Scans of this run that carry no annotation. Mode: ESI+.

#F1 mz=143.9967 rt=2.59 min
strong (>30%): 79.018 84.960 88.023 122.019
medium (5-30%): 56.965 70.013 102.970 120.024 120.981 121.966
weak (<5%): 97.008

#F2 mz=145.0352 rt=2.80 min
strong (>30%): 84.960 122.019
medium (5-30%): 81.014 97.008 102.970 121.966
weak (<5%): 56.965 62.929 90.020 103.956 104.008 120.981

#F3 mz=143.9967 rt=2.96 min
strong (>30%): 79.018 84.960 88.023
medium (5-30%): 56.965 70.013 102.970 120.024 121.966 122.019
weak (<5%): 97.008 120.981

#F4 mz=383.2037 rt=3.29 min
strong (>30%): 383.204
medium (5-30%): 55.055 70.065 84.081 116.071 121.065 124.075 140.068 166.819 169.123 324.095 326.159
weak (<5%): 163.060

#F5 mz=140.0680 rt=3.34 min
strong (>30%): 56.965 74.097 140.068
medium (5-30%): 116.966
weak (<5%): 75.100 80.945 97.991 114.089 116.002

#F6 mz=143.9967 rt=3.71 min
strong (>30%): 79.018 88.023
medium (5-30%): 56.965 70.013 84.960 121.966 122.019
weak (<5%): 102.970 120.023

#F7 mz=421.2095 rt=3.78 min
strong (>30%): 421.212
medium (5-30%): 70.065 81.070 84.081 95.085 122.052 136.983 164.162

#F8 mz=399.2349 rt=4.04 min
strong (>30%): 399.235
medium (5-30%): 57.070 101.060
weak (<5%): 55.055 71.086 84.081 85.101 95.086 111.044 147.064 171.150 178.881

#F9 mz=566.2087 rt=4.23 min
strong (>30%): 427.215 445.226 525.183 543.195
medium (5-30%): 409.204 428.218 446.229 544.200
weak (<5%): 81.070 184.073 263.138 266.074 463.237 526.183

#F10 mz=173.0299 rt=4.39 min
strong (>30%): 122.019 150.014
medium (5-30%): 87.044 99.003 132.004 148.977
weak (<5%): 72.081 89.940 117.070 130.039 130.966

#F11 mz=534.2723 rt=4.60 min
strong (>30%): 447.241 465.252
medium (5-30%): 140.068 193.159 221.154 429.228 466.254 483.264 493.249 511.258
weak (<5%): 173.132 175.148 203.107 411.221 445.547 448.248 471.309 512.262

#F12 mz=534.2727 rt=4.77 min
strong (>30%): 465.252
medium (5-30%): 98.984 144.102 429.231 447.241 466.254 483.263
weak (<5%): 73.924 378.017 411.218

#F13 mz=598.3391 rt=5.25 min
strong (>30%): 162.055 190.050 208.061
medium (5-30%): 59.050
weak (<5%): 163.058 191.054 355.266

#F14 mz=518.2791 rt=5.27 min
strong (>30%): 413.235 431.246 449.257 467.268 495.264
medium (5-30%): 395.225 414.240 432.250 450.262 467.330 468.270 477.253
weak (<5%): 95.086 132.907 238.178 310.061 456.664

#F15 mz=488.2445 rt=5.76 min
strong (>30%): 411.198 429.208
medium (5-30%): 409.182 427.191 430.213 446.207 447.212 465.218
weak (<5%): 83.049 109.102 124.867 161.133 187.149 218.923 355.263 409.353 412.204 468.908

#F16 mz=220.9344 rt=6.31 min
strong (>30%): 90.977
medium (5-30%): 81.070 142.064 151.070 186.108
weak (<5%): 58.894 63.096 67.055 95.085 109.101 130.047 137.054 153.980 158.077 199.064

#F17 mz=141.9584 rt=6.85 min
strong (>30%): 79.018 88.023
medium (5-30%): 56.965 70.013
weak (<5%): 113.964

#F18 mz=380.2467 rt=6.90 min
strong (>30%): 321.210 339.221 357.231
medium (5-30%): 80.948 89.060 322.212 340.223
weak (<5%): 112.999 133.086 169.025 195.123 358.236 375.241 380.246

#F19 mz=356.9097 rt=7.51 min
strong (>30%): 90.977 220.935
medium (5-30%): 80.948 288.921
weak (<5%): 69.909 73.029 83.017 155.041 176.139 295.340 309.903

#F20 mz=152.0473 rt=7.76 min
strong (>30%): 88.004 97.010
medium (5-30%): 59.073 78.999 87.004 89.002 98.007 100.014 111.020 112.018 113.964 115.964 133.975 138.980 152.047
weak (<5%): 58.066 116.972 117.960

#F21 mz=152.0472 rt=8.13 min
strong (>30%): 88.004 97.010
medium (5-30%): 59.073 78.999 87.004 89.002 98.007 100.014 111.020 112.018 115.964 133.975 138.980 152.047
weak (<5%): 58.066 113.964 116.972 117.959

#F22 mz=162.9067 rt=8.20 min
strong (>30%): 105.034
medium (5-30%): 55.902 65.089 88.081 90.977 99.116

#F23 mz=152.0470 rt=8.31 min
strong (>30%): 88.004 97.010
medium (5-30%): 78.999 87.004 89.002 98.007 100.014 111.020 112.018 115.964 133.975 138.980 152.047
weak (<5%): 106.015 109.019 113.964 116.972 117.959

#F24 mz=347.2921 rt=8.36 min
strong (>30%): 90.977 347.292
medium (5-30%): 80.104 80.948 107.967 124.899 125.016 140.068 184.889 306.286 328.237

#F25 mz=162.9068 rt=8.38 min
strong (>30%): 90.976 105.033
medium (5-30%): 116.070 142.183

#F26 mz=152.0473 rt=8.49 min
strong (>30%): 88.004 97.009
medium (5-30%): 78.999 87.004 89.002 98.007 100.014 111.020 115.964 133.975 138.980 152.047
weak (<5%): 73.029 112.018 113.964 116.972 117.959 135.970

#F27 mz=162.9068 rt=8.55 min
strong (>30%): 90.977 105.034 162.907
medium (5-30%): 54.037 56.056 67.000 81.007 90.924 116.070 122.072

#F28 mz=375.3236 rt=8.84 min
strong (>30%): 90.977 375.325
medium (5-30%): 80.948 216.077 227.913 244.972

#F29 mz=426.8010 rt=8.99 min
strong (>30%): 90.977
medium (5-30%): 80.948 82.944 107.967 132.074 184.890 309.279

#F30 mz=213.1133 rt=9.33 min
strong (>30%): 213.113
weak (<5%): 52.056 56.059 72.000 88.076 90.864 129.048 130.086 145.043 149.941

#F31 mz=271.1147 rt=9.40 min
strong (>30%): 184.889 271.114
medium (5-30%): 135.003 162.998 230.141
weak (<5%): 53.040 65.080 69.899 96.047 149.072

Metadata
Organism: Mus musculus
Mass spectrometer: Q Exactive
Study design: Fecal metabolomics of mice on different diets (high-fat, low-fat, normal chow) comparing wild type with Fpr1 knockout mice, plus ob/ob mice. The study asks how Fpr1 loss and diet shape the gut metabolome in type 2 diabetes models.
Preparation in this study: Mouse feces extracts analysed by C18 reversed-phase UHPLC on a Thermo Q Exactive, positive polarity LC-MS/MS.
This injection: medium: normal chow diet; material: feces; genotype: Fpr1 knockout
Project: SEED - Fpr1
Accession: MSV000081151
